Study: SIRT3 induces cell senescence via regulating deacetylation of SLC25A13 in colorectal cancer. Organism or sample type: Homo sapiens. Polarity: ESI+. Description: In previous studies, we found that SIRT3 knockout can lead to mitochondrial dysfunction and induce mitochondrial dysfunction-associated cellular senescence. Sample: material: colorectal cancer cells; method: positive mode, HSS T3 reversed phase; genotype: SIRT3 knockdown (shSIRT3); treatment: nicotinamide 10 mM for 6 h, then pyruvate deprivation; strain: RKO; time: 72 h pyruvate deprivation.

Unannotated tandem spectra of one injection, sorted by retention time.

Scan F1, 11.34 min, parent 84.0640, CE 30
#Peak m/z	norm. int.
53.003	21
56.050	100
58.072	3
67.055	5

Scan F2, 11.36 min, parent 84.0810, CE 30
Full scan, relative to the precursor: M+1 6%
#Peak m/z	norm. int.
53.003	10
56.050	100
84.081	16

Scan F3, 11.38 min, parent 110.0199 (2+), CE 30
#Peak m/z	norm. int.
72.938	2
77.999	9
78.999	3
86.506	6
87.004	100
87.506	6
88.004	66
96.009	20
96.840	4
97.010	57
98.512	19
99.512	13
106.015	7
108.518	4
113.964	23
115.964	15
116.972	6
131.974	13
133.974	8
138.980	2

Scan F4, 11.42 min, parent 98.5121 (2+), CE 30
#Peak m/z	norm. int.
53.039	5
55.055	14
57.034	5
70.066	14
71.049	5
79.055	33
81.070	100
82.029	3
83.013	4
100.076	9

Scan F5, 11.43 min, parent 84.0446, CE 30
#Peak m/z	norm. int.
53.003	4
56.050	24
67.055	1
75.933	1
84.045	100

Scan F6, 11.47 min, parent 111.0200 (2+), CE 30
#Peak m/z	norm. int.
69.070	2
78.999	4
87.004	4
87.506	3
88.004	100
88.503	3
88.507	2
89.002	26
97.010	90
97.512	3
98.007	24
99.512	26
100.014	2
100.510	6
106.015	8
107.013	2
108.518	9
109.515	2
111.020	2
115.964	24
116.972	8
117.959	7
118.967	3
133.974	13
135.970	3
138.980	4

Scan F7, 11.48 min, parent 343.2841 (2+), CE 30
#Peak m/z	norm. int.
57.071	5
60.081	2
71.086	4
82.065	3
85.101	2
86.097	9
95.086	3
125.000	5
184.073	100
185.076	6
256.262	3
262.252	4
263.255	4
264.267	50
265.271	10

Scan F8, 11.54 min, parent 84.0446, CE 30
#Peak m/z	norm. int.
53.003	4
56.050	27
71.019	1
84.045	100

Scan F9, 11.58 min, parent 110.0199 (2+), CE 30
#Peak m/z	norm. int.
66.491	3
77.999	8
78.999	2
86.506	3
87.004	100
87.506	6
88.005	51
96.009	18
96.841	5
97.010	48
98.512	20
99.512	11
106.015	3
108.518	4
113.964	21
115.964	14
116.972	4
131.974	12
133.974	7
154.989	2

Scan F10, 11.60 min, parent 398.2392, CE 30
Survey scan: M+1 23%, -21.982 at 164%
#Peak m/z	norm. int.
398.130	1
398.240	100
398.350	1

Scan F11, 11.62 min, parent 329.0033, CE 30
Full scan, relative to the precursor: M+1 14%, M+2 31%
#Peak m/z	norm. int.
57.070	3
71.086	2
86.097	5
98.984	100
116.995	3
174.991	14
176.988	8
184.073	31
236.236	5
252.996	3
264.267	13

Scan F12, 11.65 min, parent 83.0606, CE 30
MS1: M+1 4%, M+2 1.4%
#Peak m/z	norm. int.
53.003	13
55.055	13
56.050	100
68.088	60
83.061	36

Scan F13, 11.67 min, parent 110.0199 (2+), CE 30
#Peak m/z	norm. int.
77.999	8
87.004	100
87.506	6
88.004	21
89.507	3
96.009	16
97.010	17
98.512	16
99.512	5
113.964	23
115.964	6
131.974	14
133.974	3
154.989	2

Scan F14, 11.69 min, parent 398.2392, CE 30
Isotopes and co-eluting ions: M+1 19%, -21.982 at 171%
#Peak m/z	norm. int.
119.085	4
120.089	3
184.073	3
264.268	1
398.240	100

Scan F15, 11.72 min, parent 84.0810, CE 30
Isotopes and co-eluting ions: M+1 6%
#Peak m/z	norm. int.
53.003	19
56.050	100
60.999	5
84.081	23

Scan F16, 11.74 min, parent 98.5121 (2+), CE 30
#Peak m/z	norm. int.
53.039	5
55.018	3
55.055	12
57.034	4
57.070	2
68.169	5
70.066	12
71.050	5
71.061	3
72.045	3
79.055	22
81.070	100
96.842	3
100.076	7

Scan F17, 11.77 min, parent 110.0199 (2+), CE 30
#Peak m/z	norm. int.
66.491	2
77.999	6
86.506	3
87.004	100
87.506	5
88.004	30
96.009	17
96.844	3
97.010	26
98.512	18
99.512	8
106.015	3
108.518	2
113.964	22
115.964	8
116.972	3
131.974	13
133.974	4

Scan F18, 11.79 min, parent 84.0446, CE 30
#Peak m/z	norm. int.
53.003	5
56.050	22
67.055	1
84.045	100

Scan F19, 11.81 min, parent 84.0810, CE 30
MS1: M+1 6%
#Peak m/z	norm. int.
53.003	10
56.050	100
84.081	14

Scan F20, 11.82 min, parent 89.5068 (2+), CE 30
#Peak m/z	norm. int.
55.055	3
61.029	23
70.065	7
72.045	34
72.081	100
72.937	3
87.004	25
91.054	7
96.009	6
96.838	5
96.845	7
98.512	3
108.958	3
113.964	20
131.974	10

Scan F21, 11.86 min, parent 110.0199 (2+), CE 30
#Peak m/z	norm. int.
66.491	2
68.037	2
77.999	9
86.506	2
87.004	100
87.506	6
88.004	22
89.507	3
96.009	18
97.010	19
98.512	20
99.512	5
106.015	2
113.964	23
115.964	5
131.974	14
133.974	3
154.990	2

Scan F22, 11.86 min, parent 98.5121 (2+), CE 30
#Peak m/z	norm. int.
53.039	3
55.055	13
57.034	5
70.066	9
71.050	4
72.045	2
79.055	23
81.070	100
96.840	4
100.076	6

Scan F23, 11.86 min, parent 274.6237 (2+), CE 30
#Peak m/z	norm. int.
55.055	10
57.071	6
67.055	14
67.714	9
69.070	23
79.055	6
81.070	18
83.086	16
86.097	26
93.070	6
95.086	16
97.101	10
104.107	21
109.101	7
121.101	13
125.000	7
135.116	7
156.518	16
165.523	14
181.025	9
184.073	30
214.940	6
240.098	80
241.102	8
252.955	16
256.002	53
265.619	10
270.965	7
274.624	100
295.139	6
307.134	11
309.150	20
312.028	34
327.160	32
330.038	19
350.175	6

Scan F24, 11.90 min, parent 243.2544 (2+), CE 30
#Peak m/z	norm. int.
53.003	2
57.071	76
58.074	3
62.061	10
70.066	3
71.086	41
72.089	2
85.101	18
88.076	26
102.092	2
212.236	4
228.231	4
230.247	31
231.250	4
234.250	5
240.268	3
243.254	19
256.262	100
257.266	15
284.293	3
289.283	2
299.304	14
300.307	3
317.315	66
318.318	12

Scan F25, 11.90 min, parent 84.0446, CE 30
#Peak m/z	norm. int.
53.003	5
56.050	21
84.045	100

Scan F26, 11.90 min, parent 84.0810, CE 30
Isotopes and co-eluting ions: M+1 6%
#Peak m/z	norm. int.
53.003	11
56.050	100
84.081	13

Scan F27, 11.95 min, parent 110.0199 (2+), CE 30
#Peak m/z	norm. int.
77.999	7
86.506	2
87.004	100
87.506	4
88.004	14
89.507	2
96.009	17
97.010	10
98.512	18
99.512	3
113.964	22
115.964	3
131.974	13

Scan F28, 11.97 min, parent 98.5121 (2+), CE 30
#Peak m/z	norm. int.
53.039	4
55.055	13
57.034	5
67.630	10
70.066	10
71.050	4
79.055	24
81.070	100
96.839	3
100.076	7

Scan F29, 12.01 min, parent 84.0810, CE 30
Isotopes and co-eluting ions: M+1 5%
#Peak m/z	norm. int.
53.003	14
56.050	100
84.081	9

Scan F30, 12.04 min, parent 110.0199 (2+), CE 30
#Peak m/z	norm. int.
69.070	3
77.999	9
86.506	2
87.004	100
87.506	4
88.004	18
96.009	17
97.010	18
98.512	21
99.512	5
113.964	24
115.964	6
131.974	13
133.974	3
154.990	2

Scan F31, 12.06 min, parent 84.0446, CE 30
#Peak m/z	norm. int.
53.003	5
54.011	1
56.050	22
71.024	2
84.045	100

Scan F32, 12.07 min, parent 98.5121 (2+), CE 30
#Peak m/z	norm. int.
53.039	5
55.055	12
57.034	4
68.933	2
70.066	15
71.050	5
72.045	2
79.055	24
81.070	100
83.013	2
100.076	7

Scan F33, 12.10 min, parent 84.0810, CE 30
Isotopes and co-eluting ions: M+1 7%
#Peak m/z	norm. int.
53.003	31
56.050	100
59.957	7
84.081	16

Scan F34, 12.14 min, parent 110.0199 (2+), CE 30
#Peak m/z	norm. int.
77.999	9
86.506	4
87.004	100
87.506	6
88.004	31
96.009	16
96.842	4
97.010	24
98.512	18
99.512	8
106.015	3
108.517	2
113.964	25
115.964	7
131.974	14
133.974	4
154.990	2

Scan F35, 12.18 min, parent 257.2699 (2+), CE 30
#Peak m/z	norm. int.
57.071	100
58.074	4
69.070	4
70.066	6
71.086	60
81.070	4
85.101	27
88.076	36
95.086	7
96.839	5
102.091	4
109.101	6
117.037	6
121.101	4
123.117	4
130.086	5
135.116	2
142.158	11
147.116	8
149.132	4
161.132	6
175.147	6
228.231	5
230.247	23
240.267	6
248.264	8
257.268	58
284.293	56
285.298	10
299.305	9
312.326	3
317.315	49
318.319	9
327.336	8
345.346	41
346.349	8

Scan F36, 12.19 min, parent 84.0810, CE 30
#Peak m/z	norm. int.
53.003	13
56.050	100
56.963	8
64.966	8
84.081	41

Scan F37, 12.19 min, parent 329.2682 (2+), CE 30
#Peak m/z	norm. int.
57.070	5
60.081	2
71.086	4
81.070	2
82.066	2
85.102	2
86.097	9
95.086	3
98.984	2
125.000	4
184.073	100
185.076	5
228.231	3
236.236	16
237.240	2
264.267	43
265.271	8

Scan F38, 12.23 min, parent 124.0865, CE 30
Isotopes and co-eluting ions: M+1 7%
#Peak m/z	norm. int.
83.061	5
124.087	100

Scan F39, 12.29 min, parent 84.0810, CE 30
#Peak m/z	norm. int.
53.003	17
53.036	10
56.050	100
84.081	82

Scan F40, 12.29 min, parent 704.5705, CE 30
#Peak m/z	norm. int.
86.097	8
124.999	3
184.073	100
185.076	4
